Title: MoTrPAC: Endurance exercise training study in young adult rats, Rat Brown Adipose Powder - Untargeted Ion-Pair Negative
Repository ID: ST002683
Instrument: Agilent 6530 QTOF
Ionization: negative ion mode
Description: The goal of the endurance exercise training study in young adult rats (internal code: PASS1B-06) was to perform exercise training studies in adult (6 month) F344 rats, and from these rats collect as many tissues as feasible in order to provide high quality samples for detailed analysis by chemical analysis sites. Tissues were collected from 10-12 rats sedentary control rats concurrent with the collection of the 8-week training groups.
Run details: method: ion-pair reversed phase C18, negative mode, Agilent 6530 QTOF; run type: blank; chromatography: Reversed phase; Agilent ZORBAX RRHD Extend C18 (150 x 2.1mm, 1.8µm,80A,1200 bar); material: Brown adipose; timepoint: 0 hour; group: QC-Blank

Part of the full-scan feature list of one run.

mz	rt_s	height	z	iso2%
395.149	755	3.0e3	-	-
387.025	755	2.9e3	-	-
481.015	755	2.6e3	-	-
485.023	755	2.0e3	-	-
573.036	755	2.0e3	-	-
439.029	755	1.7e3	-	-
645.021	755	1.7e3	-	-
639.030	755	1.6e3	-	-
393.004	755	1.5e3	-	-
397.012	755	1.5e3	-	-
367.014	755	1.5e3	-	-
230.989	756	2.4e3	-	-
541.033	756	2.0e3	-	-
619.030	756	1.7e3	-	-
383.007	756	1.5e3	-	-
1160.679	757	2.8e3	-	-
515.024	757	2.3e3	-	-
479.031	757	2.2e3	-	-
433.021	757	2.2e3	-	-
561.037	757	1.6e3	-	-
306.998	757	1.6e3	-	-
375.003	757	1.5e3	-	-
459.028	758	2.2e3	-	-
501.030	759	2.8e3	-	-
529.030	759	2.6e3	-	-
581.021	759	1.9e3	-	-
611.037	759	1.6e3	-	-
389.013	759	1.5e3	-	-
484.375	760	3.5e3	-	-
454.051	760	3.4e3	-	-
437.024	760	3.2e3	-	-
497.022	760	2.2e3	-	-
415.018	760	1.9e3	-	-
609.036	761	2.0e3	-	-
359.004	761	1.9e3	-	-
585.039	761	1.6e3	-	-
381.011	762	2.2e3	-	-
613.019	762	2.1e3	-	-
377.002	762	2.0e3	-	-
482.032	762	1.6e3	-	-
345.011	762	1.5e3	-	-
483.027	763	2.8e3	-	-
555.037	763	2.3e3	-	-
627.037	763	2.1e3	-	-
659.030	763	2.0e3	-	-
633.032	763	1.7e3	-	-
427.023	763	1.7e3	-	-
379.013	763	1.5e3	-	-
343.260	764	2.3e3	-	-
339.302	764	2.2e3	-	-
457.028	764	1.9e3	-	-
405.018	765	3.7e3	-	-
549.024	765	2.3e3	-	-
625.030	765	2.3e3	-	-
318.999	765	2.0e3	-	-
425.013	765	1.6e3	-	-
355.014	765	1.6e3	-	-
449.020	766	3.6e3	-	-
433.014	766	3.0e3	-	-
483.033	766	2.9e3	-	-
435.016	766	2.8e3	-	-
507.035	766	2.6e3	-	-
431.021	766	2.3e3	-	-
539.034	766	2.2e3	1	-
639.026	766	2.1e3	-	-
607.028	766	2.1e3	-	-
621.031	766	2.1e3	-	-
351.005	766	2.1e3	-	-
353.011	766	1.6e3	-	-
333.012	766	1.5e3	-	-
115.921	767	3.5e3	-	-
497.031	767	2.8e3	-	-
411.014	767	1.9e3	-	-
305.022	767	1.7e3	-	-
269.001	767	1.6e3	-	-
509.024	768	3.1e3	1	-
521.031	768	2.5e3	-	-
445.023	768	2.4e3	-	-
307.001	768	2.2e3	-	-
475.029	768	2.1e3	-	-
520.027	768	2.1e3	-	-
365.017	768	1.9e3	-	-
385.015	768	1.8e3	-	-
601.032	768	1.7e3	-	-
697.035	768	1.6e3	-	-
463.021	769	3.1e3	-	-
535.030	769	2.4e3	-	-
691.043	769	2.2e3	-	-
397.008	769	1.9e3	-	-
439.015	769	1.9e3	-	-
749.048	769	1.7e3	-	-
343.006	769	1.6e3	-	-
527.031	770	3.5e3	-	-
419.019	770	2.5e3	-	-
339.005	771	1.9e3	-	-
369.004	771	1.6e3	-	-
499.019	772	4.1e3	-	-
575.038	772	3.0e3	-	-
403.012	772	2.9e3	-	-
557.031	772	2.7e3	-	-
431.290	772	2.6e3	-	-
523.026	772	2.5e3	-	-
409.012	772	2.3e3	-	-
262.998	772	2.3e3	-	-
457.023	772	2.2e3	-	-
425.339	772	2.1e3	-	-
705.044	772	1.9e3	-	-
357.000	772	1.8e3	-	-
739.043	772	1.7e3	-	-
325.008	772	1.7e3	-	-
375.007	772	1.6e3	-	-
941.151	772	1.5e3	-	-
389.011	772	1.5e3	-	-
451.025	773	3.3e3	-	-
573.030	773	3.3e3	-	-
409.005	773	2.7e3	-	-
447.023	773	2.7e3	-	-
514.033	773	2.4e3	-	-
701.045	773	2.1e3	-	-
601.023	773	2.0e3	-	-
327.005	773	1.7e3	-	-
425.026	773	1.7e3	-	-
751.037	773	1.7e3	-	-
468.017	773	1.6e3	-	-
482.024	773	1.6e3	-	-
561.030	774	3.3e3	-	-
509.033	774	2.7e3	-	-
539.031	774	2.5e3	-	-
407.011	774	2.3e3	-	-
497.028	775	3.4e3	-	-
475.021	775	2.9e3	-	-
511.028	775	2.8e3	-	-
691.034	775	2.2e3	-	-
516.023	775	2.0e3	-	-
331.000	775	1.9e3	-	-
355.006	775	1.5e3	-	-
373.012	776	2.7e3	-	-
358.999	776	2.5e3	-	-
500.019	776	2.1e3	-	-
397.017	776	1.9e3	-	-
469.025	777	4.2e3	-	-
649.029	777	2.5e3	-	-
467.023	777	2.4e3	-	-
514.021	777	2.1e3	-	-
62.987	777	2.0e3	-	-
552.025	777	1.9e3	-	-
614.035	777	1.6e3	-	-
481.021	778	3.9e3	-	-
389.003	778	2.5e3	-	-
571.041	778	2.5e3	-	-
399.013	778	2.3e3	-	-
429.018	778	2.1e3	-	-
454.051	778	1.9e3	-	-
528.039	778	1.7e3	-	-
379.005	778	1.7e3	-	-
355.000	778	1.7e3	-	-
536.026	778	1.6e3	-	-
441.007	779	3.5e3	-	-
495.027	779	3.1e3	-	-
567.032	779	3.0e3	-	-
521.025	779	2.8e3	-	-
363.007	779	2.5e3	-	-
318.998	779	2.1e3	-	-
582.024	779	2.0e3	-	-
371.008	779	1.8e3	-	-
538.031	779	1.7e3	-	-
365.011	779	1.6e3	-	-
628.033	779	1.5e3	-	-
498.023	779	1.5e3	-	-
423.010	780	4.3e3	-	-
391.005	780	3.3e3	-	-
453.015	780	2.5e3	-	-
555.353	780	2.3e3	-	-
938.139	780	2.3e3	-	-
574.034	780	2.2e3	-	-
428.277	781	4.0e3	-	-
437.018	781	2.7e3	-	-
717.043	781	2.7e3	-	-
1023.118	781	2.6e3	-	-
387.018	781	2.4e3	-	-
683.042	781	2.1e3	-	-
795.036	781	1.9e3	-	-
1108.097	781	1.8e3	-	-
590.040	781	1.8e3	-	-
670.049	781	1.7e3	-	-
1193.074	781	1.7e3	-	-
791.038	781	1.6e3	-	-
515.028	782	4.1e3	-	-
381.006	782	2.4e3	-	-
427.015	782	2.3e3	-	-
588.039	782	2.1e3	-	-
407.006	782	2.0e3	-	-
417.019	782	2.0e3	-	-
337.001	782	1.9e3	-	-
629.030	783	3.7e3	-	-
605.029	783	3.7e3	-	-
477.023	783	3.3e3	-	-
573.037	783	3.3e3	-	-
491.018	783	3.0e3	-	-
421.013	783	2.7e3	-	-
